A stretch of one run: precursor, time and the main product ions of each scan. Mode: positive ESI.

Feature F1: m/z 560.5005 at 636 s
101.037  2
155.039  1
209.061  1
239.074  1
253.089  1
325.149  1
357.188  1
558.458  3
558.523  1
560.500  100

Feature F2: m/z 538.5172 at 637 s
252.253  12
256.249  2
264.254  100
265.257  19
266.257  3
282.269  18
283.268  4
299.294  2
536.608  5

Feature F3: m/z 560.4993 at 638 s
181.066  5
295.104  7
297.119  5
557.451  20
558.462  7
558.516  5
560.504  100

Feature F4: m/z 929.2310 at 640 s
297.066  2
299.049  2
300.053  2
311.131  1
355.061  4
356.060  1
357.058  2
371.092  3
429.085  2
926.750  1
927.729  3
929.230  100

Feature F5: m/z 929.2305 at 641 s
223.044  1
224.044  1
225.051  1
283.036  1
284.998  1
297.073  1
299.051  2
300.054  1
341.011  1
355.061  5
356.062  3
357.064  3
358.061  1
359.014  1
360.018  1
361.019  1
371.093  1
372.094  1
373.077  1
374.084  1
402.958  1
429.085  2
430.084  2
445.112  1
505.100  1
531.082  1
926.986  1
929.230  100

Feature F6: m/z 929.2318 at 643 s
147.040  2
284.995  2
299.044  2
355.061  8
356.064  3
357.051  5
358.054  2
359.019  4
371.097  2
927.232  1
929.231  100

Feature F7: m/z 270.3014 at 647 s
69.035  7
186.202  37
187.205  6
226.234  26
227.238  5
270.301  100

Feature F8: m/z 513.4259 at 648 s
123.014  6
256.249  9
257.251  5
283.250  21
356.379  10
357.379  8
375.195  5
513.425  100

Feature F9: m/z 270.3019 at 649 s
97.069  6
184.183  5
186.202  23
187.206  5
226.232  12
254.228  4
270.301  100

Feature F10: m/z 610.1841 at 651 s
73.012  6
147.041  6
149.020  11
167.032  11
221.067  22
222.066  4
225.027  5
239.079  40
240.080  9
241.076  4
266.984  10
281.038  16
282.038  4
284.997  31
285.997  7
286.994  5
299.050  36
300.050  13
301.048  4
303.012  4
355.061  100
356.062  34
357.059  21
358.058  4
400.978  10
415.030  10
418.990  15
419.990  5

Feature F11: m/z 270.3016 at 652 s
121.074  5
145.079  6
186.202  36
187.206  7
188.028  5
226.236  18
254.233  8
270.302  100

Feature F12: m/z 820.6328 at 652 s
121.039  3
759.554  3
816.636  3
817.652  3
818.602  3
818.666  4
820.631  100

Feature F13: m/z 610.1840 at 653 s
73.012  5
147.041  6
149.021  14
167.033  13
221.066  20
222.068  4
225.027  4
239.079  36
240.080  8
266.985  14
281.038  14
284.997  36
285.997  8
286.995  5
299.049  37
300.050  8
301.048  6
344.966  5
355.061  100
356.061  34
357.058  21
373.072  4
400.977  10
401.976  5
415.031  10
416.032  5
418.989  12
419.989  5

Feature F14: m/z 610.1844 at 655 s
73.012  8
91.026  4
147.041  8
149.020  13
167.033  16
221.066  25
225.026  5
239.079  40
240.082  6
241.075  5
266.986  11
281.038  11
284.997  36
285.998  11
286.994  7
299.049  42
300.051  10
301.045  5
344.968  6
355.061  100
356.061  31
357.058  19
400.979  11
401.979  5
415.030  13
416.029  6
418.989  11
419.990  7

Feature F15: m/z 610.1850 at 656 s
73.012  8
147.040  8
149.020  11
150.023  7
167.034  15
221.068  25
222.068  7
223.065  6
239.079  57
240.080  7
266.986  12
281.039  15
282.038  10
284.996  36
285.994  13
286.994  10
299.050  34
300.048  11
301.052  6
303.009  6
344.967  11
355.060  100
356.061  33
357.061  14
400.978  15
401.974  5
415.029  16
418.992  7

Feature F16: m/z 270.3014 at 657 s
100.080  5
173.087  5
186.200  39
226.238  12
270.302  100

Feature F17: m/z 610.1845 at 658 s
73.011  7
149.019  7
167.033  24
193.068  5
200.933  5
221.066  16
239.077  22
266.985  12
281.039  8
284.997  30
285.992  8
299.049  33
300.047  12
303.009  9
324.187  5
355.060  100
356.061  24
357.057  17
358.063  7
400.977  16
415.030  9
418.991  19
420.996  7
489.044  6
541.475  5
607.316  6
607.461  6
608.667  16

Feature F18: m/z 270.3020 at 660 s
97.073  4
186.200  44
187.204  5
226.235  14
268.249  9
270.302  100

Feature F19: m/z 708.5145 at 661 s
439.198  17
440.199  4
495.263  85
496.265  20
497.271  4
551.327  93
552.331  33
553.335  10
607.392  100
608.393  38
609.399  8
663.454  69
664.458  35
665.460  8

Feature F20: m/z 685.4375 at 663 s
685.437  100

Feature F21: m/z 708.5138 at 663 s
383.130  3
439.198  16
440.204  4
495.262  81
496.266  28
497.268  3
551.328  100
552.332  34
553.332  5
607.391  94
608.394  37
609.396  8
663.455  71
664.457  35
665.461  8

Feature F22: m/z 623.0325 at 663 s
289.933  7
331.943  9
351.950  6
393.963  12
413.970  10
415.968  10
455.985  17
457.978  6
475.989  18
477.985  27
478.990  4
540.004  77
541.004  6
558.015  25
559.019  5
623.031  100

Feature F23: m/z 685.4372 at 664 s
685.437  100

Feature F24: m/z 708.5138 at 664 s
439.198  16
440.200  5
495.262  84
496.266  32
497.272  5
551.327  100
552.330  37
553.335  9
607.391  91
608.396  42
609.399  8
663.456  77
664.458  34
665.465  10
708.514  4

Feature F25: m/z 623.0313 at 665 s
269.924  5
274.918  4
289.929  4
291.929  4
331.943  7
351.953  7
353.951  4
373.955  4
393.963  17
395.959  4
413.971  9
415.967  10
455.982  12
457.979  7
475.990  17
477.986  32
540.004  84
541.006  9
558.017  18
623.033  100

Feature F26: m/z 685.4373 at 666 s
685.437  100

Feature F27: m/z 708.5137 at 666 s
383.129  3
437.188  2
439.199  17
440.203  6
495.263  83
496.264  21
497.272  4
551.325  94
552.330  36
553.333  4
554.330  3
607.391  100
608.396  30
609.394  8
663.454  57
664.458  30
665.459  9
666.457  4
708.512  2

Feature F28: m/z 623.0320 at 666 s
289.928  4
331.946  6
351.951  4
353.948  5
393.963  14
413.972  7
415.965  11
455.981  14
457.980  4
475.990  16
477.985  23
540.005  70
541.004  8
558.014  20
623.031  100

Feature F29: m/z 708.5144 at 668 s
226.939  4
296.137  4
341.198  4
383.132  5
439.198  14
447.271  3
495.261  66
496.266  16
497.269  6
551.326  85
552.327  41
553.342  7
607.391  100
608.390  28
663.452  65
664.458  30
665.452  8
705.515  5
706.465  4

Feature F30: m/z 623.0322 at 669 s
269.921  4
287.934  4
289.931  5
291.925  4
331.943  9
333.939  4
351.950  6
373.960  6
393.962  13
395.957  4
413.972  9
415.963  12
455.979  18
457.982  4
475.990  17
477.987  29
540.005  81
541.007  10
558.014  27
623.031  100

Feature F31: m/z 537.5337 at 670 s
264.253  3
281.282  15
282.266  100
283.268  20
284.274  3
299.293  18
300.298  3
537.536  2

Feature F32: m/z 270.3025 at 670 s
186.202  40
226.237  16
230.123  4
254.232  9
270.302  100

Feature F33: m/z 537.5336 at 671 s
281.282  19
282.266  100
283.270  18
299.293  22
300.298  4

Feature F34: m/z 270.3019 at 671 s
102.100  8
186.202  24
226.241  7
254.232  5
270.302  100

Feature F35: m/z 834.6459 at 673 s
197.062  1
226.935  2
305.162  1
496.308  1
831.574  1
834.649  100

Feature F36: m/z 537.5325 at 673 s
123.014  2
237.095  2
251.121  3
256.254  4
264.261  5
265.260  4
267.099  2
277.122  3
281.283  19
282.266  100
283.270  25
299.291  16
300.308  6
310.306  2
365.164  2
535.256  3
537.528  4

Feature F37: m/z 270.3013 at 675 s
102.101  8
184.187  10
186.200  44
226.235  11
230.133  6
254.237  5
268.247  5
270.301  100

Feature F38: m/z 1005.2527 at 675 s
355.060  7
356.078  4
1003.250  100
1005.252  71

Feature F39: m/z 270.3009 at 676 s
97.069  8
186.202  65
187.204  15
188.068  5
226.236  12
270.303  100

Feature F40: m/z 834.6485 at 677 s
130.034  4
226.931  4
831.135  4
834.649  100

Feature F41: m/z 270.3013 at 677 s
148.061  4
184.184  6
186.201  33
187.202  6
226.240  5
268.241  6
270.301  100

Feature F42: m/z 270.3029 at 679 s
105.043  4
186.202  30
187.204  4
226.234  21
270.302  100

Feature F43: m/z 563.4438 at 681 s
90.946  3
123.016  3
163.086  3
226.936  4
237.091  3
264.260  5
282.268  5
293.120  3
307.194  10
308.195  4
309.206  22
310.294  5
335.168  3
559.513  2
560.138  8
560.517  38
561.132  8
561.328  3
561.405  8
561.521  9
563.441  100

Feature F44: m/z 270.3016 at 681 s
83.053  4
102.096  5
186.200  26
215.073  3
226.236  13
270.301  100

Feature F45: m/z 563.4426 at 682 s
95.056  2
119.056  3
135.091  3
158.944  3
252.252  3
265.241  3
282.268  6
307.191  16
309.204  5
310.306  5
559.475  2
560.128  10
560.519  41
561.126  9
561.394  5
561.513  7
563.444  100

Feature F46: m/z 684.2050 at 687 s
73.011  11
147.039  8
149.022  20
167.032  22
207.012  8
221.066  22
223.047  11
225.025  24
226.027  7
239.079  41
240.082  10
266.980  8
281.037  9
284.997  14
299.048  26
341.009  37
342.008  12
343.006  8
355.060  58
356.058  11
357.060  10
359.019  100
360.020  27
361.013  11
418.990  11
429.082  70
430.086  26
431.083  14

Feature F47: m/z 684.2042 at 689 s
147.041  19
149.020  27
167.032  26
207.012  12
221.067  29
225.025  41
239.078  52
240.080  8
284.996  26
299.050  28
300.047  12
301.045  10
341.007  32
342.011  12
343.006  10
355.060  97
356.063  28
357.060  24
359.020  100
360.019  28
361.016  25
400.975  10
418.992  14
420.992  9
429.083  78
430.085  35
431.081  23
475.002  9

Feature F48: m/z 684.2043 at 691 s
147.042  26
167.032  24
221.065  16
225.024  19
227.023  11
239.082  35
265.120  13
281.041  12
284.999  25
299.045  12
323.132  15
341.005  22
342.009  11
353.149  14
355.060  59
356.065  14
357.066  14
359.019  100
360.019  33
361.022  21
400.979  20
429.084  54
430.087  24
431.082  15
681.255  11
682.561  11

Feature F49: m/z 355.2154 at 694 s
181.062  7
222.081  6
295.138  6
353.162  6
355.214  100

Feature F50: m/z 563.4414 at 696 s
90.944  3
93.038  3
105.041  2
123.090  2
147.055  2
149.072  3
158.941  3
161.073  2
163.090  2
171.099  2
217.141  2
226.934  2
249.095  2
282.277  2
307.190  6
310.298  2
332.281  4
357.201  2
560.137  6
560.378  2
560.518  14
561.128  9
561.296  2
561.365  2
561.439  2
561.510  8
563.442  100

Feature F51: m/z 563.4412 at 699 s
93.039  3
107.054  3
145.079  2
149.071  3
159.091  3
264.255  2
282.267  3
307.187  4
310.304  4
546.902  2
560.124  6
560.435  2
560.517  11
561.133  7
561.350  2
561.402  2
561.483  2
561.527  4
563.443  100

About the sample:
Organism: Sarcophyton trocheliophorum
Acquired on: maXis
Preparation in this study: Dried coral extracted with dichloromethane-methanol (1:1); reverse phase C18 LC, ESI positive, maXis QTOF; technical replicates and duplicate injections; internal standard added.
Latitude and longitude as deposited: 7.26 N, 134.52 E
Material: soft coral crude extract
Extract: dichloromethane-methanol (1:1)
Method: C18 reverse phase, ESI positive, maXis
Setting: Short Drop-Off, outer slope
Title: Sarcophyton coral samples from Palau
